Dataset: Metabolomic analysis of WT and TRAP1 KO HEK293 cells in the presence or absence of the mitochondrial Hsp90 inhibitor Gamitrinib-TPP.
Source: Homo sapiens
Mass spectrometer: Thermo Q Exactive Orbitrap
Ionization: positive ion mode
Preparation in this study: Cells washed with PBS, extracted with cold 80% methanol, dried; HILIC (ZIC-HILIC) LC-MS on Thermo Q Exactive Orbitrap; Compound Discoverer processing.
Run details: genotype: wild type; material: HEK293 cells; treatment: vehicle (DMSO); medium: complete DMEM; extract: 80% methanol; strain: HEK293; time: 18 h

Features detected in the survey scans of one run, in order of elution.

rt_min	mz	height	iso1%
7.41	324.090	4.8e4	-
7.41	304.074	4.7e4	-
7.41	174.160	4.3e4	-
7.41	152.070	4.2e4	-
7.41	483.193	3.9e4	-
7.41	505.174	2.7e4	-
7.41	221.115	2.6e4	-
7.41	127.112	2.5e4	-
7.41	177.134	2.4e4	-
7.41	389.161	2.0e4	-
7.41	327.077	1.9e4	-
7.41	207.028	1.9e4	-
7.43	235.165	1.4e5	-
7.43	368.055	7.9e4	-
7.43	283.114	4.5e4	-
7.43	349.059	4.1e4	-
7.43	226.048	2.5e4	-
7.43	141.091	2.4e4	-
7.43	366.917	2.3e4	-
7.43	306.128	1.8e4	-
7.43	127.075	1.7e4	-
7.45	340.068	3.4e4	-
7.45	223.008	2.0e4	-
7.45	344.984	1.7e4	-
7.47	209.092	8.5e4	-
7.47	192.102	4.6e4	-
7.47	304.008	2.1e4	-
7.47	182.025	1.9e4	-
7.47	149.071	1.9e4	-
7.49	118.090	1.6e5	-
7.49	120.966	5.4e4	-
7.49	220.971	2.1e4	-
7.49	218.033	1.7e4	-
7.51	315.166	1.9e5	13
7.51	305.124	9.3e4	-
7.51	221.092	1.7e4	-
7.53	118.083	6.6e4	-
7.53	172.097	1.8e4	-
7.53	204.994	1.6e4	-
7.55	155.054	1.0e5	-
7.55	176.029	9.9e4	-
7.55	111.092	2.2e4	-
7.55	234.918	2.1e4	-
7.58	487.130	2.1e4	-
7.58	190.097	2.0e4	-
7.58	296.095	1.8e4	-
7.58	262.060	1.7e4	-
7.60	180.077	5.5e4	-
7.60	220.069	2.2e4	-
7.60	186.185	1.8e4	-
7.62	132.087	7.3e4	-
7.62	132.116	6.7e4	-
7.62	132.089	6.7e4	-
7.62	132.113	6.6e4	-
7.62	367.169	5.1e4	-
7.62	164.056	2.9e4	-
7.62	400.080	2.8e4	-
7.62	471.154	2.5e4	-
7.62	184.062	2.3e4	-
7.62	135.066	2.3e4	-
7.62	147.998	2.1e4	-
7.62	98.071	2.0e4	-
7.62	115.075	1.9e4	-
7.62	143.107	1.7e4	-
7.64	103.087	1.2e5	-
7.64	271.096	1.1e5	-
7.64	112.062	1.0e5	-
7.64	318.077	9.4e4	19
7.64	460.224	7.0e4	26
7.64	236.074	6.9e4	-
7.64	256.120	5.1e4	-
7.64	187.058	4.8e4	-
7.64	211.996	4.2e4	-
7.64	118.123	3.9e4	-
7.64	167.082	3.2e4	-
7.64	454.004	2.8e4	-
7.64	274.042	2.7e4	-
7.64	219.134	2.7e4	-
7.64	155.081	2.7e4	-
7.64	542.227	2.6e4	-
7.64	259.190	2.6e4	-
7.64	151.087	2.5e4	-
7.64	157.134	2.5e4	-
7.64	383.146	2.4e4	-
7.64	244.191	2.4e4	-
7.64	186.039	2.3e4	-
7.64	136.021	2.2e4	-
7.64	390.348	1.7e4	-
7.66	277.101	2.3e5	18
7.66	329.142	1.4e5	16
7.66	342.170	1.1e5	18
7.66	389.150	8.3e4	36
7.66	416.260	8.3e4	27
7.66	301.150	7.1e4	-
7.66	405.128	6.9e4	-
7.66	326.192	5.4e4	-
7.66	234.024	5.0e4	-
7.66	250.051	4.4e4	-
7.66	232.032	2.9e4	-
7.66	205.056	2.8e4	-
